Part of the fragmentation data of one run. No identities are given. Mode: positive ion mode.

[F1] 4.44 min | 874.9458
Ion m/z, RA
227.1018, 546
229.1510, 1417
244.1263, 9999
245.1271, 1230
246.1312, 391
300.1826, 1112
357.2124, 338
369.1599, 338
463.2480, 880
641.3883, 350
656.3299, 676
708.3842, 415
789.4424, 338
874.9415, 407

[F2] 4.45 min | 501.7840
Ion m/z, RA
136.0753, 3501
155.0796, 2346
185.1616, 6669
213.1584, 4489
217.1310, 2497
229.1531, 9999
230.1590, 1083
245.1269, 1661
261.1188, 1335
286.1700, 1594
302.1484, 1515
376.2273, 1178
383.2245, 5961
399.2020, 2627

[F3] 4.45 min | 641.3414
Ion m/z, RA
157.1328, 1046
187.1071, 3042
188.1095, 825
212.1246, 796
227.1882, 787
229.1525, 9999
230.1553, 1257
263.1280, 1506
325.1584, 1247
367.0966, 892
403.2287, 902
461.2751, 2169
561.8076, 1008
574.3635, 883

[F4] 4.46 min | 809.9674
Ion m/z, RA
120.0725, 982
147.0716, 737
186.0882, 652
201.1466, 746
216.1032, 661
229.1430, 2077
302.1609, 708
303.1662, 868
360.1883, 9999
361.1921, 2964
413.2327, 774
459.2500, 784
495.7206, 887
800.4073, 793

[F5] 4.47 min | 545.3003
Ion m/z, RA
155.0793, 890
173.1264, 5278
201.1221, 9164
202.1246, 1119
217.1314, 1240
229.1519, 9999
230.1563, 1235
245.1262, 1830
255.1680, 865
286.1729, 3029
300.1886, 6630
383.2269, 9735
384.2312, 2099
399.1981, 1642

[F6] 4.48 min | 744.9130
Ion m/z, RA
169.1321, 1150
229.1525, 9999
230.1561, 1328
338.1316, 687
409.2040, 1284
410.2063, 430
437.2003, 4353
438.2058, 1310
531.2982, 503
550.2874, 2334
551.2870, 707
607.3055, 800
608.3021, 426
686.3932, 891

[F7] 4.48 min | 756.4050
Ion m/z, RA
169.1315, 1276
201.1201, 1040
229.1514, 9999
230.1557, 1382
263.1343, 828
360.1859, 964
409.2028, 889
437.1986, 2171
439.1976, 889
550.2914, 1572
551.3007, 1283
686.4014, 972
746.4208, 873
756.4119, 1238

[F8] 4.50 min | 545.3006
Ion m/z, RA
136.0730, 1072
155.0799, 1446
173.1262, 6762
201.1212, 8285
217.1314, 1109
229.1523, 9589
230.1536, 949
245.1259, 1577
286.1742, 2531
300.1891, 5351
301.1901, 981
383.2254, 9999
384.2290, 2106
399.1997, 1277

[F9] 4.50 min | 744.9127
Ion m/z, RA
169.1313, 1193
197.1278, 491
229.1518, 9999
230.1537, 1042
338.1318, 1082
409.2019, 1640
437.1994, 5595
438.1995, 1220
530.2922, 612
550.2809, 2431
551.2825, 648
607.3030, 1385
608.3042, 432
686.3957, 1065

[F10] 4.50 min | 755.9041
Ion m/z, RA
169.1309, 837
187.1042, 915
229.1526, 9999
230.1532, 937
295.1471, 726
409.2049, 1059
437.2004, 3337
438.2047, 826
550.2823, 2201
551.2863, 909
607.3070, 1081
624.8796, 737
686.4182, 881
755.9103, 887

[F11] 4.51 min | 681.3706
Ion m/z, RA
183.1477, 615
189.0833, 631
201.1195, 1286
217.0785, 1525
229.1507, 9999
230.1532, 1131
231.1697, 2147
337.0992, 615
360.1876, 1426
432.7538, 549
439.2874, 1295
442.2971, 549
567.3235, 705
586.3441, 549

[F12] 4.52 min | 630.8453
Ion m/z, RA
183.1467, 149
187.1063, 1922
188.1095, 250
215.1000, 796
216.1031, 144
227.1741, 189
229.1524, 9999
230.1558, 1456
231.1597, 194
342.2373, 198
344.1439, 197
461.2859, 164
608.3027, 195
630.8437, 150

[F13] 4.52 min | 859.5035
Ion m/z, RA
215.1349, 1524
229.1554, 976
230.1142, 2092
231.1694, 1845
258.1056, 5180
310.2142, 1022
437.1941, 1103
441.3067, 2753
442.3145, 1169
454.2225, 1283
496.3093, 1644
567.3146, 3021
647.3019, 1497
859.5031, 9999

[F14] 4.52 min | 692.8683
Ion m/z, RA
120.0781, 3093
245.1128, 1810
267.1454, 6972
268.1489, 1352
295.1423, 9999
296.1416, 1857
351.2026, 904
394.2096, 5707
395.2150, 1561
437.2546, 910
465.2491, 2856
466.2466, 910
676.3751, 648
677.3639, 638

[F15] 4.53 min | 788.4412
Ion m/z, RA
187.1406, 1389
215.1359, 1307
229.1519, 9999
230.1551, 1337
231.1564, 468
316.1880, 345
431.2132, 416
432.2083, 272
439.2880, 304
512.2603, 244
512.2964, 425
530.2741, 449
659.3159, 377
689.4370, 278

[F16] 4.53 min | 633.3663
Ion m/z, RA
187.1065, 2049
188.1127, 153
199.1778, 198
215.1005, 875
227.1723, 215
229.1522, 9999
230.1564, 1142
231.1589, 135
251.1500, 215
344.1422, 132
366.1770, 158
390.2338, 122
479.2665, 138
608.3096, 144

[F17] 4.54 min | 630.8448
Ion m/z, RA
136.0724, 192
183.1453, 262
187.1067, 1614
188.1072, 132
199.1810, 163
215.1013, 951
216.1035, 154
229.1533, 9999
230.1579, 1233
292.1276, 223
344.1421, 131
421.1661, 158
439.2826, 194
461.2888, 271

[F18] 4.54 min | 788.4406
Ion m/z, RA
187.1433, 1382
188.1417, 253
215.1369, 1440
217.0807, 190
229.1525, 9999
230.1563, 1800
316.1856, 455
431.2151, 436
439.2850, 384
502.2815, 240
530.2834, 349
689.4249, 241
779.4337, 187
788.4446, 839

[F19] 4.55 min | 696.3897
Ion m/z, RA
200.1374, 3462
228.1344, 1568
233.1590, 445
245.1122, 9999
246.1151, 2322
267.1462, 862
295.1429, 1627
296.1415, 578
342.1826, 894
394.2130, 553
455.2688, 999
486.2715, 418
583.3284, 2084
584.3243, 637

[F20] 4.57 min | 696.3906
Ion m/z, RA
200.1369, 2961
201.1402, 305
228.1330, 1546
229.1553, 308
245.1112, 9999
246.1149, 1418
247.1153, 293
342.1783, 634
455.2649, 871
456.2666, 274
472.2914, 454
583.3207, 2267
584.3200, 946
638.3500, 388

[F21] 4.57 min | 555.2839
Ion m/z, RA
120.0791, 9291
217.1321, 1734
219.1477, 2780
223.1053, 9999
224.1134, 1081
227.1019, 2293
245.1282, 1784
247.1411, 5463
316.1599, 805
326.1691, 2470
415.2335, 848
471.2294, 1686
473.2356, 1189
548.2725, 1084

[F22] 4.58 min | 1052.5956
Ion m/z, RA
245.1132, 9999
246.1100, 862
373.1716, 1237
421.2198, 650
498.1920, 650
583.3290, 820
588.3113, 2319
589.3004, 1435
659.3615, 905
709.3658, 1166
827.4285, 4389
828.4208, 2529
829.4335, 657
905.4465, 982

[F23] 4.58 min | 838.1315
Ion m/z, RA
203.1012, 311
215.1365, 306
245.1095, 9999
246.1136, 950
342.1841, 472
373.1729, 459
453.2533, 290
583.3174, 1643
584.3306, 311
624.3723, 564
653.3637, 2160
654.3668, 773
827.4222, 550
835.4799, 309

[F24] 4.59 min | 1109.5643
Ion m/z, RA
326.1648, 905
471.2153, 752
548.2686, 7841
549.2728, 1675
562.3011, 776
570.2910, 698
571.2895, 550
792.3875, 5742
793.3959, 3088
794.3900, 865
863.4212, 1307
887.4642, 1858
888.4753, 572
1109.5675, 9999

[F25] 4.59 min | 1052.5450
Ion m/z, RA
245.1119, 5375
322.1396, 1056
344.1796, 5102
345.1831, 914
394.2095, 1118
465.2476, 1274
583.3255, 1122
588.2990, 9999
589.3023, 4494
659.3361, 1979
709.3690, 2854
710.3688, 1242
827.4271, 1085
1052.5399, 7289

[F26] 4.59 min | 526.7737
Ion m/z, RA
120.0785, 5947
187.1405, 2175
199.1064, 4055
217.1312, 2993
227.1006, 6176
229.1155, 2544
229.1517, 1747
245.1249, 1972
267.1462, 6264
268.1496, 1793
295.1389, 7748
344.1782, 9999
345.1855, 1889
394.2078, 3571

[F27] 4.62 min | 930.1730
Ion m/z, RA
215.1387, 9999
216.1395, 798
230.1535, 1001
245.1194, 771
252.1057, 682
301.1917, 603
316.1737, 638
453.2393, 807
512.2817, 603
638.3428, 975
639.3231, 868
707.3864, 948
852.4910, 1666
903.7937, 966

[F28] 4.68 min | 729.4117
Ion m/z, RA
200.1331, 4960
227.0946, 2436
228.1311, 3164
229.1550, 821
325.1808, 1276
326.1641, 852
342.1809, 871
344.1784, 9999
345.1795, 1471
395.2596, 953
453.2393, 827
455.2492, 859
583.3259, 2267
584.3267, 2165

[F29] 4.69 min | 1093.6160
Ion m/z, RA
168.0639, 466
200.0496, 584
344.1780, 9999
345.1849, 1647
472.2319, 1560
473.2351, 497
535.3000, 565
585.3221, 584
916.6197, 435
926.4946, 5078
927.4936, 2846
1063.1080, 802
1064.7856, 721
1065.8699, 634

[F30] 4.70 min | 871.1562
Ion m/z, RA
120.0772, 937
197.1213, 823
227.1056, 1533
229.1162, 823
231.1532, 842
344.1815, 9999
345.1821, 2619
453.2529, 804
583.3309, 1854
584.3367, 1334
636.3532, 1306
653.3638, 4077
654.3682, 1400
797.4037, 767

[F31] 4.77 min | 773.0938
Ion m/z, RA
150.0559, 6489
200.1370, 8202
227.0961, 4052
228.1317, 6230
229.1339, 2256
249.1263, 6738
326.1674, 4238
327.1638, 1479
342.1833, 2284
475.2206, 9999
476.2288, 2256
517.3092, 1501
583.3139, 4834
584.3232, 1717

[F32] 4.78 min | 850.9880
Ion m/z, RA
228.1381, 1164
231.1667, 9999
324.2234, 812
338.1255, 871
409.2021, 1642
437.2073, 2588
441.3039, 5864
442.3044, 1365
550.2863, 4272
551.2781, 1650
552.2876, 1080
607.2990, 1290
792.4592, 896
850.9778, 1055

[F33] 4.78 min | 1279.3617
Ion m/z, RA
245.1128, 9999
246.1135, 1244
373.1732, 829
383.2382, 506
473.2896, 506
487.2437, 846
827.4189, 1285
828.4226, 1020
862.0113, 506
1184.3428, 630
1203.0867, 497
1260.7416, 514
1277.5236, 796
1279.3513, 1583

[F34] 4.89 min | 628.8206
Ion m/z, RA
120.0789, 6318
223.1066, 9999
224.1078, 834
227.1017, 1772
245.1259, 859
267.1464, 1922
268.1520, 788
295.1422, 2917
318.1786, 864
326.1686, 2265
394.2112, 2854
465.2512, 829
471.2247, 1522
548.2664, 1424

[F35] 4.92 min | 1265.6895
Ion m/z, RA
244.1314, 497
245.1124, 9999
246.1134, 1850
373.1637, 1738
374.1653, 457
463.2539, 841
807.9212, 657
827.4373, 2123
828.4024, 785
828.4401, 745
1027.0847, 545
1059.0580, 593
1135.0095, 497

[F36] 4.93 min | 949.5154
Ion m/z, RA
177.0512, 654
215.0576, 479
245.1104, 9999
246.1049, 1482
342.1811, 654
356.1458, 871
373.1648, 755
395.2058, 501
463.2533, 915
496.2989, 719
555.2994, 494
583.3182, 2702
827.4246, 784
929.6976, 668

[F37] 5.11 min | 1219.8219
Ion m/z, RA
335.2329, 256
353.2450, 1998
354.2484, 507
371.2556, 824
372.2593, 197
389.2658, 4965
390.2700, 1273
407.2768, 534
795.5370, 785
796.5437, 471
813.5479, 9999
814.5510, 5463
815.5533, 1509
816.5583, 238

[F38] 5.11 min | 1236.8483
Ion m/z, RA
353.2452, 500
389.2664, 1211
390.2697, 305
407.2774, 331
424.3036, 9999
425.3066, 2883
426.3089, 370
813.5485, 3020
814.5526, 1616
815.5541, 439
830.5742, 2685
831.5776, 1546
832.5789, 362
835.5297, 861

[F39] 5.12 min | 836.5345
Ion m/z, RA
335.2366, 138
353.2444, 398
354.2491, 290
371.2542, 235
372.2597, 150
389.2660, 372
390.2684, 160
429.2578, 9999
430.2620, 3051
431.2649, 500
447.2682, 3017
448.2714, 842
449.2759, 135
836.5341, 215

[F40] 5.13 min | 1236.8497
Ion m/z, RA
353.2465, 574
389.2681, 1385
390.2700, 282
407.2778, 393
424.3049, 9999
425.3080, 2634
426.3127, 332
813.5524, 2961
814.5562, 1450
815.5577, 426
830.5787, 2553
831.5852, 1310
832.5844, 389
835.5329, 744

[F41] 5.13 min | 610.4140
Ion m/z, RA
245.1518, 897
253.1572, 308
271.1669, 1571
272.1725, 391
317.2244, 478
335.2336, 2690
336.2373, 502
353.2451, 9999
354.2478, 1952
355.2493, 283
371.2558, 4743
372.2579, 1020
389.2655, 5649
390.2710, 1428

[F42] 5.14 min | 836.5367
Ion m/z, RA
353.2451, 256
354.2494, 249
371.2570, 177
372.2595, 135
389.2686, 272
390.2711, 181
424.3035, 133
429.2596, 9999
430.2637, 2783
431.2649, 416
447.2692, 2693
448.2732, 644
449.2720, 148
836.5414, 274

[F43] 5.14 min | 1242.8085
Ion m/z, RA
389.2640, 557
424.3041, 2827
425.3053, 2276
426.3098, 926
429.2570, 4189
430.2617, 948
447.2697, 1188
814.5499, 789
815.5532, 811
831.5746, 745
832.5756, 790
835.5278, 9999
836.5323, 5336
837.5345, 1609

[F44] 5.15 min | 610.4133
Ion m/z, RA
245.1507, 972
253.1546, 467
271.1661, 2023
272.1707, 363
335.2336, 2834
336.2364, 458
353.2446, 9999
354.2473, 2330
355.2493, 309
371.2549, 4924
372.2592, 1167
373.2609, 377
389.2653, 5346
390.2687, 1683

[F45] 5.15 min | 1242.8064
Ion m/z, RA
424.3047, 2478
425.3080, 2304
426.3093, 745
429.2601, 4079
430.2634, 1169
447.2678, 1256
813.5489, 457
814.5505, 771
815.5597, 534
831.5801, 461
832.5851, 506
835.5353, 9999
836.5351, 5410
837.5372, 1493

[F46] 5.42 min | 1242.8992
Ion m/z, RA
355.2585, 519
373.2700, 1257
374.2727, 332
426.3189, 9999
427.3228, 2771
428.3240, 447
799.5707, 323
817.5797, 9428
818.5856, 5029
819.5859, 1549
834.6055, 5082
835.6099, 2956
836.6140, 929
839.5593, 998

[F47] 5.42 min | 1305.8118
Ion m/z, RA
431.2786, 1161
489.2303, 4470
490.2310, 1492
491.2313, 1158
839.5632, 4855
840.5637, 4814
841.5714, 2517
842.5896, 739
894.5538, 585
897.5243, 9999
898.5219, 4714
899.5243, 3891
900.5179, 1212
901.5287, 666

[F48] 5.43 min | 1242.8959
Ion m/z, RA
355.2617, 373
373.2710, 1226
374.2746, 293
391.2805, 262
426.3197, 8427
427.3223, 2263
799.5725, 275
817.5823, 9999
818.5870, 5087
819.5898, 1363
834.6098, 5624
835.6130, 3083
836.6138, 805
839.5652, 972

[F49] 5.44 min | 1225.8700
Ion m/z, RA
355.2606, 1379
356.2642, 352
373.2716, 5341
374.2747, 1399
375.2804, 214
391.2807, 740
392.2866, 204
781.5629, 223
799.5711, 1204
800.5735, 625
817.5806, 9999
818.5847, 5219
819.5867, 1378
820.5905, 227

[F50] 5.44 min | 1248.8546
Ion m/z, RA
426.3195, 3491
427.3206, 3017
428.3264, 1155
431.2735, 5688
432.2812, 1218
817.5761, 1157
818.5813, 2561
819.5876, 2082
820.5894, 1030
835.6074, 904
836.6107, 901
839.5600, 9999
840.5638, 5800
841.5665, 1379

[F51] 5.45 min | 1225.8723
Ion m/z, RA
355.2606, 1886
356.2650, 512
373.2715, 6840
374.2758, 1610
375.2762, 209
391.2831, 858
392.2863, 207
781.5631, 221
799.5715, 1299
800.5769, 737
817.5814, 9999
818.5842, 5449
819.5894, 1506
820.5977, 211

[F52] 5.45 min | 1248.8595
Ion m/z, RA
373.2719, 850
426.3221, 3171
427.3231, 2993
428.3261, 1157
431.2747, 4733
432.2782, 1125
817.5886, 1269
818.5850, 2727
819.5914, 2251
835.6100, 1191
836.6225, 917
839.5646, 9999
840.5679, 4594
841.5676, 1981

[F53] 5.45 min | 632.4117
Ion m/z, RA
124.0907, 381
223.0906, 401
337.2455, 659
355.2580, 9999
356.2628, 2195
373.2717, 4462
374.2838, 540
431.2744, 848
447.2475, 586
465.2470, 991
467.2686, 471
483.2638, 1150
614.9099, 410
632.4039, 430

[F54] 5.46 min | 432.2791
Ion m/z, RA
81.0655, 585
93.0713, 767
98.0684, 688
98.0829, 569
107.0723, 743
123.0788, 1170
173.0773, 585
177.1299, 530
205.0434, 554
227.1391, 640
240.1851, 593
355.2537, 799
356.2614, 815
432.2760, 9999

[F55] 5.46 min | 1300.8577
Ion m/z, RA
431.2768, 903
484.2888, 203
484.3259, 451
489.2350, 970
838.5555, 137
839.5641, 9999
840.5665, 4509
841.5704, 1125
842.5749, 305
861.5496, 229
892.5509, 359
893.5648, 242
894.5723, 154
897.5270, 1333

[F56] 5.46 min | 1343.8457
Ion m/z, RA
431.2767, 807
432.2767, 282
509.2031, 145
529.2465, 140
530.2636, 287
818.5786, 253
839.5646, 9999
840.5693, 5205
841.5732, 1429
842.5671, 472
937.5389, 263
938.5443, 277
1248.8762, 147

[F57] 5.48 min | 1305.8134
Ion m/z, RA
431.2774, 1001
432.2800, 467
489.2333, 4541
490.2323, 995
491.2369, 1781
492.2369, 546
839.5605, 3664
840.5636, 4226
841.5739, 1510
861.5362, 604
897.5227, 9999
898.5232, 4816
899.5256, 4262
900.5233, 1534

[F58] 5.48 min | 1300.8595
Ion m/z, RA
431.2719, 774
432.2929, 315
484.2977, 213
489.2333, 492
834.6016, 307
835.6318, 290
839.5656, 9999
840.5728, 4843
841.5693, 879
892.5795, 815
893.5652, 256
895.4938, 253
897.5169, 2416
898.5336, 239

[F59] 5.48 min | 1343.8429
Ion m/z, RA
132.0984, 601
225.1337, 637
265.2509, 546
381.1686, 537
431.2737, 1174
529.2634, 937
839.4723, 519
839.5691, 9999
840.5702, 5151
841.5922, 1501
1087.4592, 782
1256.5485, 555
1272.2883, 537

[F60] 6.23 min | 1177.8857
Ion m/z, RA
339.2673, 308
357.2772, 9999
358.2808, 2534
359.2836, 328
375.2879, 4592
376.2918, 1272
377.2934, 177
393.2979, 651
767.5811, 989
768.5865, 546
785.5932, 9091
786.5966, 5082
787.6000, 1327
788.6033, 189

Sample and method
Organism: Mus musculus
Mass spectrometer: maXis
Preparation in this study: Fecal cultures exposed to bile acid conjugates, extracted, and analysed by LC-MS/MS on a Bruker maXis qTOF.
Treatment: Phe-conjugated bile acid
Material: fecal culture
Method: LC-MS maXis
Dose: 5 uM
Title: Fecul Cultures with Microbially Conjugated Bile Acids
